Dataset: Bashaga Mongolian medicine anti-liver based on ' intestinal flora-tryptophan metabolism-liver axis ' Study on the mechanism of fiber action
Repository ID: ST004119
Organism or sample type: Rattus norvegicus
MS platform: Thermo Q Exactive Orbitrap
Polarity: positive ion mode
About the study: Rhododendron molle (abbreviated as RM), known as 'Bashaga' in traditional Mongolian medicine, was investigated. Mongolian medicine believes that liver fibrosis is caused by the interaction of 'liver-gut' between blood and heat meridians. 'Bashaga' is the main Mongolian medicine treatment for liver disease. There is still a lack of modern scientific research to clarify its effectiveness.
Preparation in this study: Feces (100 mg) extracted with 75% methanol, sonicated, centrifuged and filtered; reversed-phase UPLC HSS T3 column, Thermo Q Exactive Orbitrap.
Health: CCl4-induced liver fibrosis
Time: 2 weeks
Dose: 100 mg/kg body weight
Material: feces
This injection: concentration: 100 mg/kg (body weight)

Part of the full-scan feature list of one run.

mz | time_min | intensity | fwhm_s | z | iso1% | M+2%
263.1280 | 3.99 | 3.7e5 | 15 | - | - | -
393.2257 | 3.99 | 3.7e5 | 69 | - | - | -
581.3657 | 3.99 | 3.5e5 | 39 | - | - | -
297.2213 | 3.99 | 3.5e5 | 28 | - | - | -
439.2843 | 3.99 | 3.4e5 | 74 | - | - | -
379.2113 | 3.99 | 3.4e5 | 22 | - | - | -
433.2197 | 3.99 | 3.4e5 | 17 | - | - | -
425.2150 | 3.99 | 3.2e5 | 26 | - | - | -
111.5223 | 3.99 | 3.1e5 | 66 | - | - | -
357.2059 | 3.99 | 2.3e5 | 24 | - | - | -
319.1905 | 3.99 | 2.1e5 | 34 | - | - | -
567.1861 | 4.03 | 1.7e6 | 11 | 1 | 28 | -
363.1802 | 4.03 | 1.6e6 | 11 | - | - | -
887.4428 | 4.03 | 1.6e6 | 9 | 1 | 55 | -
432.2414 | 4.03 | 1.5e6 | 15 | 1 | 25 | -
403.3533 | 4.03 | 1.3e6 | 11 | - | - | -
661.2728 | 4.03 | 1.2e6 | 11 | - | - | -
444.2255 | 4.03 | 1.2e6 | 9 | - | - | -
335.2216 | 4.03 | 1.1e6 | 39 | 1 | 23 | -
394.1861 | 4.03 | 1.1e6 | 6 | - | - | -
399.1418 | 4.03 | 1.0e6 | 6 | - | - | -
327.1591 | 4.03 | 9.9e5 | 11 | - | - | -
607.3123 | 4.03 | 9.4e5 | 11 | - | - | -
181.0859 | 4.03 | 9.1e5 | 28 | - | - | -
585.1967 | 4.03 | 8.6e5 | 11 | - | - | -
339.2528 | 4.03 | 7.9e5 | 47 | - | - | -
607.1786 | 4.03 | 7.8e5 | 11 | - | - | -
279.1228 | 4.03 | 7.6e5 | 9 | - | - | -
565.3710 | 4.03 | 6.7e5 | 26 | - | - | -
457.2948 | 4.03 | 6.3e5 | 24 | - | - | -
323.2581 | 4.03 | 5.9e5 | 32 | - | - | -
443.2791 | 4.03 | 5.4e5 | 51 | - | - | -
458.3344 | 4.03 | 5.4e5 | 13 | - | - | -
315.1955 | 4.03 | 4.7e5 | 34 | - | - | -
343.1178 | 4.03 | 4.7e5 | 19 | - | - | -
401.2323 | 4.03 | 4.6e5 | 32 | - | - | -
289.2161 | 4.03 | 4.4e5 | 26 | - | - | -
323.1851 | 4.03 | 4.1e5 | 36 | - | - | -
153.0547 | 4.03 | 3.9e5 | 45 | - | - | -
561.3392 | 4.03 | 3.8e5 | 35 | - | - | -
459.2725 | 4.03 | 3.8e5 | 76 | - | - | -
189.0911 | 4.03 | 3.7e5 | 53 | - | - | -
375.2531 | 4.03 | 3.6e5 | 37 | - | - | -
399.2723 | 4.03 | 3.5e5 | 30 | - | - | -
391.2101 | 4.03 | 3.5e5 | 28 | - | - | -
375.2165 | 4.03 | 3.5e5 | 58 | - | - | -
389.1232 | 4.03 | 3.4e5 | 11 | - | - | -
123.1171 | 4.03 | 3.1e5 | 71 | - | - | -
268.1543 | 4.03 | 3.0e5 | 9 | - | - | -
423.2746 | 4.06 | 8.9e5 | 37 | - | - | -
657.2891 | 4.06 | 5.9e5 | 11 | - | - | -
412.2368 | 4.06 | 4.5e5 | 11 | - | - | -
221.1173 | 4.06 | 4.3e5 | 24 | - | - | -
321.1694 | 4.06 | 4.1e5 | 15 | - | - | -
433.2581 | 4.06 | 3.7e5 | 26 | - | - | -
219.1017 | 4.06 | 3.6e5 | 34 | - | - | -
114.0737 | 4.06 | 3.2e5 | 24 | - | - | -
343.2267 | 4.06 | 3.0e5 | 71 | - | - | -
451.2147 | 4.06 | 2.7e5 | 9 | - | - | -
414.3065 | 4.10 | 1.1e6 | 15 | - | - | -
442.7114 | 4.10 | 6.9e5 | 19 | - | - | -
475.3052 | 4.10 | 6.9e5 | 71 | - | - | -
655.2713 | 4.10 | 6.5e5 | 13 | - | - | -
271.2056 | 4.10 | 6.5e5 | 30 | - | - | -
397.2791 | 4.10 | 5.6e5 | 9 | - | - | -
405.1905 | 4.10 | 5.4e5 | 22 | - | - | -
267.1954 | 4.10 | 3.2e5 | 43 | - | - | -
252.1231 | 4.13 | 1.8e6 | 19 | - | - | -
211.0965 | 4.13 | 1.6e6 | 19 | - | - | -
202.2165 | 4.13 | 1.3e6 | 9 | - | - | -
351.2317 | 4.13 | 9.2e5 | 15 | 1 | 26 | -
130.0653 | 4.13 | 8.7e5 | 11 | - | - | -
299.2368 | 4.13 | 8.6e5 | 24 | - | - | -
514.3199 | 4.13 | 5.8e5 | 13 | - | - | -
253.1949 | 4.13 | 5.1e5 | 15 | - | - | -
585.2328 | 4.13 | 2.7e5 | 9 | - | - | -
293.1748 | 4.13 | 2.1e5 | 13 | - | - | -
351.2529 | 4.17 | 1.7e6 | 15 | - | - | -
675.3052 | 4.17 | 1.5e6 | 9 | - | - | -
369.2422 | 4.17 | 1.4e6 | 58 | 1 | 32 | -
365.2321 | 4.17 | 1.2e6 | 15 | - | - | -
359.2579 | 4.17 | 1.1e6 | 15 | - | - | -
447.3104 | 4.17 | 1.1e6 | 80 | - | - | -
184.2061 | 4.17 | 1.1e6 | 9 | - | - | -
349.2007 | 4.17 | 1.1e6 | 15 | - | - | -
341.2473 | 4.17 | 9.9e5 | 22 | - | - | -
609.2306 | 4.17 | 9.5e5 | 6 | - | - | -
139.1118 | 4.17 | 7.1e5 | 15 | - | - | -
285.1848 | 4.17 | 6.4e5 | 17 | - | - | -
430.3034 | 4.17 | 6.4e5 | 26 | - | - | -
404.2519 | 4.17 | 6.4e5 | 24 | - | - | -
315.1225 | 4.17 | 6.1e5 | 9 | - | - | -
440.1942 | 4.17 | 5.8e5 | 9 | - | - | -
371.1492 | 4.17 | 5.8e5 | 11 | - | - | -
375.1803 | 4.17 | 5.7e5 | 17 | - | - | -
235.0965 | 4.17 | 5.7e5 | 30 | - | - | -
423.2890 | 4.17 | 5.3e5 | 30 | - | - | -
477.2839 | 4.17 | 4.4e5 | 52 | - | - | -
303.1954 | 4.17 | 3.4e5 | 39 | - | - | -
305.2109 | 4.17 | 3.2e5 | 71 | - | - | -
425.2510 | 4.17 | 2.9e5 | 9 | - | - | -
259.1690 | 4.17 | 2.2e5 | 43 | - | - | -
341.2109 | 4.17 | 2.1e5 | 26 | - | - | -
331.1900 | 4.21 | 5.5e5 | 26 | - | - | -
617.2480 | 4.24 | 1.7e6 | 11 | - | - | -
373.3056 | 4.24 | 9.4e5 | 13 | - | - | -
281.1378 | 4.24 | 8.6e5 | 11 | - | - | -
425.2892 | 4.24 | 7.1e5 | 9 | - | - | -
271.6488 | 4.24 | 5.3e5 | 17 | - | - | -
463.3413 | 4.24 | 2.3e5 | 30 | - | - | -
403.2477 | 4.28 | 2.1e6 | 32 | - | - | -
442.3160 | 4.28 | 2.0e6 | 7 | - | - | -
305.1856 | 4.28 | 2.0e6 | 11 | - | - | -
613.3587 | 4.28 | 1.8e6 | 15 | 1 | 25 | -
408.3944 | 4.28 | 1.5e6 | 9 | - | - | -
483.1284 | 4.28 | 1.1e6 | 7 | - | - | -
347.2215 | 4.28 | 9.3e5 | 22 | 1 | 23 | -
351.2163 | 4.28 | 9.3e5 | 56 | - | - | -
447.2721 | 4.28 | 7.7e5 | 13 | - | - | -
549.3760 | 4.28 | 7.4e5 | 35 | - | - | -
335.2365 | 4.28 | 6.4e5 | 9 | 1 | 33 | -
385.1276 | 4.28 | 6.2e5 | 13 | - | - | -
212.1278 | 4.28 | 4.9e5 | 11 | - | - | -
409.3097 | 4.28 | 4.8e5 | 96 | - | - | -
469.2940 | 4.28 | 4.2e5 | 58 | - | - | -
181.1052 | 4.28 | 4.0e5 | 11 | - | - | -
247.1330 | 4.28 | 3.9e5 | 64 | - | - | -
241.1431 | 4.28 | 3.7e5 | 17 | - | - | -
296.2300 | 4.28 | 3.7e5 | 33 | - | - | -
435.2734 | 4.28 | 3.7e5 | 30 | - | - | -
493.3159 | 4.28 | 3.6e5 | 19 | - | - | -
191.1432 | 4.28 | 2.8e5 | 24 | - | - | -
455.3151 | 4.31 | 1.6e6 | 26 | 1 | 28 | -
347.2425 | 4.31 | 1.5e6 | 9 | - | - | -
401.1609 | 4.31 | 1.5e6 | 11 | - | - | -
427.2663 | 4.31 | 1.4e6 | 9 | - | - | -
401.2683 | 4.31 | 1.2e6 | 15 | 1 | 21 | -
427.2839 | 4.31 | 1.0e6 | 17 | 1 | 38 | -
132.0809 | 4.31 | 9.5e5 | 9 | - | - | -
287.2004 | 4.31 | 9.0e5 | 13 | - | - | -
384.2377 | 4.31 | 8.2e5 | 17 | - | - | -
461.2888 | 4.31 | 5.5e5 | 41 | - | - | -
383.2575 | 4.31 | 4.9e5 | 15 | - | - | -
397.2566 | 4.31 | 4.0e5 | 54 | - | - | -
317.2474 | 4.31 | 3.9e5 | 35 | - | - | -
433.2945 | 4.31 | 3.9e5 | 19 | - | - | -
411.2582 | 4.31 | 3.9e5 | 13 | - | - | -
157.1013 | 4.31 | 3.6e5 | 69 | - | - | -
257.1898 | 4.31 | 3.5e5 | 37 | - | - | -
395.3264 | 4.31 | 3.2e5 | 11 | - | - | -
347.1846 | 4.31 | 2.7e5 | 13 | - | - | -
420.2733 | 4.31 | 2.5e5 | 9 | - | - | -
333.2059 | 4.35 | 1.1e6 | 41 | - | - | -
329.2315 | 4.35 | 8.2e5 | 9 | - | - | -
246.2426 | 4.35 | 5.2e5 | 9 | - | - | -
166.9908 | 4.35 | 2.5e5 | 89 | - | - | -
433.2203 | 4.35 | 1.8e5 | 13 | - | - | -
215.1792 | 4.35 | 1.6e5 | 24 | - | - | -
417.2630 | 4.39 | 1.1e6 | 17 | 1 | 23 | -
164.1070 | 4.39 | 1.1e6 | 6 | - | - | -
399.2526 | 4.39 | 7.2e5 | 11 | - | - | -
457.2560 | 4.39 | 6.3e5 | 13 | - | - | -
416.2459 | 4.39 | 3.7e5 | 26 | - | - | -
381.2264 | 4.39 | 2.5e5 | 33 | - | - | -
367.3317 | 4.42 | 2.1e6 | 9 | - | - | -
245.1535 | 4.42 | 1.0e6 | 11 | - | - | -
214.2528 | 4.42 | 9.0e5 | 11 | - | - | -
277.1432 | 4.42 | 7.4e5 | 15 | - | - | -
149.0961 | 4.42 | 7.4e5 | 11 | - | - | -
361.2370 | 4.42 | 7.2e5 | 24 | - | - | -
429.3687 | 4.42 | 6.3e5 | 9 | - | - | -
359.2214 | 4.42 | 5.7e5 | 17 | - | - | -
279.1800 | 4.42 | 3.7e5 | 11 | - | - | -
301.1622 | 4.42 | 3.7e5 | 9 | - | - | -
417.2252 | 4.42 | 3.3e5 | 61 | - | - | -
428.3239 | 4.42 | 3.0e5 | 22 | - | - | -
369.2783 | 4.42 | 2.7e5 | 11 | - | - | -
132.5313 | 4.42 | 2.0e5 | 15 | - | - | -
112.9671 | 4.42 | 1.8e5 | 70 | - | - | -
105.0703 | 4.42 | 1.6e5 | 13 | - | - | -
487.3416 | 4.46 | 1.8e6 | 9 | 1 | 28 | -
472.3483 | 4.46 | 1.5e6 | 11 | - | - | -
423.3252 | 4.46 | 1.4e6 | 11 | - | - | -
463.2138 | 4.46 | 9.6e5 | 9 | - | - | -
333.2633 | 4.46 | 8.4e5 | 7 | - | - | -
315.2527 | 4.46 | 7.4e5 | 9 | - | - | -
384.2591 | 4.46 | 6.7e5 | 9 | - | - | -
433.3314 | 4.46 | 5.1e5 | 41 | - | - | -
504.2401 | 4.46 | 3.8e5 | 20 | - | - | -
419.2786 | 4.46 | 2.8e5 | 67 | - | - | -
387.1436 | 4.46 | 2.3e5 | 15 | - | - | -
323.2215 | 4.46 | 2.1e5 | 17 | - | - | -
365.1948 | 4.46 | 2.0e5 | 41 | - | - | -
347.3055 | 4.49 | 7.8e5 | 13 | - | - | -
611.3429 | 4.49 | 6.2e5 | 9 | - | - | -
302.2326 | 4.49 | 3.3e5 | 9 | - | - | -
379.2469 | 4.49 | 3.2e5 | 33 | - | - | -
407.2052 | 4.49 | 2.3e5 | 22 | - | - | -
140.9513 | 4.49 | 2.3e5 | 63 | - | - | -
143.1067 | 4.49 | 2.0e5 | 37 | - | - | -
501.2832 | 4.49 | 2.0e5 | 59 | - | - | -
385.2734 | 4.57 | 5.3e5 | 17 | - | - | -
425.2893 | 4.57 | 4.7e5 | 9 | - | - | -
243.1014 | 4.60 | 1.5e6 | 9 | - | - | -
331.2264 | 4.60 | 1.4e6 | 11 | 1 | 24 | -
313.2160 | 4.60 | 6.9e5 | 56 | - | - | -
615.2327 | 4.60 | 6.6e5 | 9 | - | - | -
123.0442 | 4.60 | 3.9e5 | 11 | - | - | -
285.2211 | 4.60 | 2.5e5 | 26 | - | - | -
165.1275 | 4.60 | 2.1e5 | 13 | - | - | -
278.2193 | 4.60 | 1.7e5 | 9 | - | - | -
383.3267 | 4.64 | 2.1e6 | 13 | - | - | -
377.1958 | 4.64 | 2.1e6 | 9 | - | - | -
337.2523 | 4.64 | 1.7e6 | 9 | 1 | 23 | -
437.3023 | 4.64 | 1.4e6 | 13 | 1 | 28 | -
299.1274 | 4.64 | 1.3e6 | 11 | - | - | -
351.2527 | 4.64 | 1.2e6 | 9 | - | - | -
285.6641 | 4.64 | 1.0e6 | 9 | - | - | -
461.3259 | 4.64 | 8.6e5 | 44 | - | - | -
293.6503 | 4.64 | 8.0e5 | 9 | - | - | -
267.1953 | 4.64 | 7.9e5 | 13 | - | - | -
519.3317 | 4.64 | 5.2e5 | 15 | - | - | -
325.1998 | 4.64 | 5.1e5 | 17 | - | - | -
267.1590 | 4.64 | 5.0e5 | 9 | - | - | -
491.3364 | 4.64 | 4.6e5 | 67 | - | - | -
412.2351 | 4.64 | 4.6e5 | 11 | - | - | -
249.1483 | 4.64 | 3.7e5 | 22 | - | - | -
257.2262 | 4.64 | 3.7e5 | 13 | - | - | -
294.6506 | 4.64 | 3.5e5 | 9 | - | - | -
389.1952 | 4.64 | 3.1e5 | 15 | - | - | -
416.3240 | 4.64 | 3.0e5 | 28 | - | - | -
440.3005 | 4.64 | 3.0e5 | 9 | - | - | -
407.2939 | 4.64 | 2.9e5 | 63 | - | - | -
454.3396 | 4.64 | 2.5e5 | 24 | - | - | -
133.0649 | 4.64 | 2.0e5 | 20 | - | - | -
327.2165 | 4.64 | 1.8e5 | 15 | - | - | -
429.1178 | 4.68 | 1.9e6 | 9 | - | - | -
413.3040 | 4.68 | 1.7e6 | 69 | - | - | -
443.3156 | 4.68 | 1.4e6 | 24 | 1 | 30 | -
471.3102 | 4.68 | 1.4e6 | 20 | 1 | 34 | -
485.3259 | 4.68 | 1.3e6 | 13 | - | - | -
489.3205 | 4.68 | 1.1e6 | 30 | 1 | 33 | -
337.2370 | 4.68 | 1.0e6 | 26 | 1 | 22 | -
486.3281 | 4.68 | 9.4e5 | 13 | - | - | -
425.3046 | 4.68 | 9.3e5 | 22 | 1 | 30 | -
359.1487 | 4.68 | 9.0e5 | 9 | - | - | -
277.1433 | 4.68 | 8.7e5 | 9 | - | - | -
365.2321 | 4.68 | 7.7e5 | 11 | - | - | -
547.3601 | 4.68 | 7.7e5 | 46 | 1 | 31 | -
329.2109 | 4.68 | 6.9e5 | 9 | - | - | -
453.2997 | 4.68 | 6.5e5 | 17 | - | - | -
289.2160 | 4.68 | 6.0e5 | 11 | - | - | -
301.2161 | 4.68 | 5.6e5 | 74 | - | - | -
484.3631 | 4.68 | 5.2e5 | 11 | - | - | -
395.2407 | 4.68 | 5.2e5 | 20 | - | - | -
445.2562 | 4.68 | 4.8e5 | 17 | - | - | -
307.1902 | 4.68 | 4.3e5 | 17 | - | - | -
498.3246 | 4.68 | 4.1e5 | 15 | - | - | -
665.3348 | 4.68 | 2.9e5 | 11 | - | - | -
229.1586 | 4.68 | 2.1e5 | 35 | - | - | -
399.2893 | 4.68 | 1.9e5 | 11 | - | - | -
651.2400 | 4.68 | 1.9e5 | 9 | - | - | -
458.2983 | 4.68 | 1.5e5 | 39 | - | - | -
318.3000 | 4.71 | 1.5e6 | 9 | - | - | -
114.0916 | 4.71 | 1.5e6 | 78 | - | - | -
403.3528 | 4.71 | 1.3e6 | 9 | - | - | -
503.3365 | 4.71 | 1.3e6 | 13 | 1 | 36 | -
467.3154 | 4.71 | 9.4e5 | 13 | 1 | 40 | -
290.2688 | 4.71 | 7.1e5 | 9 | - | - | -
505.3153 | 4.71 | 6.2e5 | 17 | - | - | -
111.5222 | 4.71 | 3.4e5 | 43 | - | - | -
375.2528 | 4.71 | 2.6e5 | 30 | - | - | -
660.3794 | 4.71 | 2.4e5 | 11 | - | - | -
593.3325 | 4.71 | 2.4e5 | 13 | - | - | -
549.3413 | 4.71 | 2.1e5 | 41 | - | - | -
336.2380 | 4.71 | 1.6e5 | 15 | - | - | -
457.3311 | 4.75 | 2.1e6 | 17 | - | - | -
459.3468 | 4.75 | 1.6e6 | 22 | 1 | 33 | -
177.0546 | 4.75 | 1.2e6 | 11 | - | - | -
411.3257 | 4.75 | 9.0e5 | 15 | - | - | -
403.2840 | 4.75 | 5.3e5 | 15 | - | - | -
442.2796 | 4.75 | 4.4e5 | 20 | - | - | -
296.1854 | 4.75 | 3.4e5 | 13 | - | - | -
393.3147 | 4.75 | 3.3e5 | 20 | - | - | -
619.3123 | 4.75 | 3.1e5 | 13 | - | - | -
460.3137 | 4.75 | 2.4e5 | 26 | - | - | -
113.0348 | 4.75 | 2.0e5 | 83 | - | - | -
255.1590 | 4.75 | 1.6e5 | 28 | - | - | -
125.9644 | 4.75 | 1.5e5 | 44 | - | - | -
461.2996 | 4.78 | 1.1e6 | 9 | 1 | 45 | -
411.3578 | 4.78 | 9.8e5 | 9 | - | - | -
298.2739 | 4.78 | 8.8e5 | 9 | - | - | -
253.2161 | 4.78 | 8.6e5 | 7 | - | - | -
280.2633 | 4.78 | 7.8e5 | 9 | - | - | -
151.0754 | 4.78 | 6.8e5 | 11 | - | - | -
366.1593 | 4.78 | 5.8e5 | 9 | - | - | -
439.3570 | 4.78 | 3.9e5 | 30 | - | - | -
412.2694 | 4.78 | 2.7e5 | 13 | - | - | -
462.3294 | 4.78 | 2.4e5 | 35 | - | - | -
479.2996 | 4.78 | 2.2e5 | 39 | - | - | -
546.3473 | 4.78 | 1.4e5 | 35 | - | - | -
185.1536 | 4.82 | 2.1e6 | 7 | - | - | -
451.3203 | 4.82 | 1.9e6 | 11 | 1 | 34 | -
149.1325 | 4.82 | 1.6e6 | 11 | - | - | -
423.3254 | 4.82 | 1.5e6 | 17 | 1 | 28 | -
326.1047 | 4.82 | 1.1e6 | 9 | - | - | -
421.3071 | 4.82 | 1.0e6 | 15 | 1 | 28 | -
355.2950 | 4.82 | 7.6e5 | 9 | - | - | -
371.1054 | 4.82 | 6.6e5 | 9 | - | - | -
377.2315 | 4.82 | 5.1e5 | 15 | - | - | -
373.3058 | 4.82 | 5.0e5 | 13 | - | - | -
325.2735 | 4.82 | 3.4e5 | 15 | - | - | -
243.1378 | 4.82 | 3.3e5 | 9 | - | - | -
405.3150 | 4.82 | 3.3e5 | 22 | - | - | -
383.2942 | 4.82 | 2.5e5 | 15 | - | - | -
261.1848 | 4.82 | 2.5e5 | 41 | - | - | -
885.2407 | 4.82 | 2.3e5 | 11 | - | - | -
393.2783 | 4.82 | 2.2e5 | 39 | - | - | -
195.1017 | 4.82 | 2.1e5 | 9 | - | - | -
305.1746 | 4.82 | 2.0e5 | 33 | - | - | -
263.2005 | 4.82 | 1.9e5 | 26 | - | - | -
203.1795 | 4.82 | 1.6e5 | 24 | - | - | -
595.3482 | 4.86 | 2.0e6 | 17 | 1 | 36 | -
673.2891 | 4.86 | 1.6e6 | 9 | 1 | 34 | -
311.2367 | 4.86 | 1.4e6 | 9 | 1 | 24 | -
358.1679 | 4.86 | 1.2e6 | 9 | - | - | -
315.2528 | 4.86 | 1.1e6 | 13 | 1 | 19 | 50
227.1640 | 4.86 | 1.1e6 | 9 | - | - | -
464.3198 | 4.86 | 1.0e6 | 11 | - | - | -
193.1223 | 4.86 | 9.8e5 | 11 | - | - | -
230.2478 | 4.86 | 9.3e5 | 17 | - | - | -
303.1701 | 4.86 | 8.8e5 | 9 | - | - | -
333.2632 | 4.86 | 8.3e5 | 13 | - | - | -
530.3895 | 4.86 | 8.0e5 | 13 | - | - | -
283.2418 | 4.86 | 6.5e5 | 9 | - | - | -
175.1482 | 4.86 | 6.0e5 | 22 | - | - | -
212.2372 | 4.86 | 4.9e5 | 9 | - | - | -
349.3212 | 4.86 | 4.8e5 | 9 | - | - | -
505.3526 | 4.86 | 4.5e5 | 22 | - | - | -
136.0216 | 4.86 | 4.2e5 | 13 | - | - | -
261.2212 | 4.86 | 3.9e5 | 15 | - | - | -
341.1398 | 4.86 | 3.0e5 | 22 | - | - | -
655.2750 | 4.86 | 2.6e5 | 13 | - | - | -
307.2629 | 4.86 | 2.5e5 | 52 | - | - | -
419.3155 | 4.86 | 2.2e5 | 11 | - | - | -
527.3382 | 4.86 | 1.9e5 | 22 | - | - | -
321.1671 | 4.86 | 1.7e5 | 17 | - | - | -
215.1794 | 4.86 | 1.5e5 | 11 | - | - | -
117.0702 | 4.86 | 1.5e5 | 20 | - | - | -
455.3518 | 4.89 | 2.0e6 | 11 | 1 | 33 | -
473.3624 | 4.89 | 1.5e6 | 11 | 1 | 32 | -
361.2845 | 4.89 | 7.5e5 | 11 | - | - | -
425.2739 | 4.89 | 7.1e5 | 11 | - | - | -
231.1590 | 4.89 | 5.8e5 | 9 | - | - | -
447.2563 | 4.89 | 5.3e5 | 9 | - | - | -
446.3105 | 4.89 | 4.8e5 | 13 | - | - | -
259.0964 | 4.89 | 4.7e5 | 7 | - | - | -
491.3729 | 4.89 | 3.8e5 | 11 | - | - | -
213.1483 | 4.89 | 3.8e5 | 11 | - | - | -
383.2765 | 4.89 | 2.5e5 | 13 | - | - | -
237.1848 | 4.89 | 1.8e5 | 15 | - | - | -
441.2620 | 4.89 | 1.8e5 | 39 | - | - | -
179.1067 | 4.89 | 1.7e5 | 22 | - | - | -
179.1430 | 4.89 | 1.7e5 | 50 | - | - | -
550.3807 | 4.89 | 1.6e5 | 13 | - | - | -
480.3144 | 4.93 | 1.6e6 | 11 | 1 | 30 | -
437.3412 | 4.93 | 1.4e6 | 11 | 1 | 28 | -
343.2630 | 4.93 | 6.2e5 | 11 | - | - | -
197.0810 | 4.93 | 4.4e5 | 7 | - | - | -
285.6642 | 4.93 | 4.3e5 | 9 | - | - | -
419.3308 | 4.93 | 4.3e5 | 9 | - | - | -
258.2426 | 4.93 | 3.9e5 | 13 | - | - | -
417.2998 | 4.93 | 2.0e5 | 59 | - | - | -
357.1695 | 4.93 | 1.6e5 | 11 | - | - | -
397.2737 | 4.93 | 1.5e5 | 9 | - | - | -
271.1152 | 4.97 | 4.2e5 | 11 | - | - | -
363.2164 | 4.97 | 3.9e5 | 13 | - | - | -
263.1641 | 4.97 | 2.7e5 | 24 | - | - | -
630.3322 | 4.97 | 2.5e5 | 15 | - | - | -
357.2420 | 5.00 | 1.4e5 | 17 | - | - | -
314.3052 | 5.04 | 3.5e5 | 9 | - | - | -
460.3272 | 5.04 | 2.8e5 | 15 | - | - | -
413.2687 | 5.04 | 2.5e5 | 31 | - | - | -
375.2794 | 5.04 | 2.1e5 | 24 | - | - | -
367.2995 | 5.04 | 1.8e5 | 9 | - | - | -
339.2170 | 5.04 | 1.6e5 | 9 | - | - | -
288.2896 | 5.08 | 7.5e5 | 17 | - | - | -
163.0390 | 5.08 | 5.9e5 | 11 | - | - | -
544.3687 | 5.08 | 5.8e5 | 11 | - | - | -
385.3422 | 5.08 | 5.4e5 | 9 | - | - | -
111.5221 | 5.08 | 4.1e5 | 20 | - | - | -
102.5360 | 5.08 | 3.3e5 | 85 | - | - | -
399.2891 | 5.08 | 3.0e5 | 15 | - | - | -
433.2950 | 5.08 | 2.5e5 | 20 | - | - | -
371.2189 | 5.08 | 1.7e5 | 20 | - | - | -
339.2317 | 5.11 | 1.3e6 | 11 | - | - | -
456.2803 | 5.11 | 1.2e6 | 15 | - | - | -
363.2528 | 5.11 | 1.1e6 | 9 | - | - | -
378.3114 | 5.11 | 1.1e6 | 9 | - | - | -
384.2891 | 5.11 | 7.8e5 | 7 | - | - | -
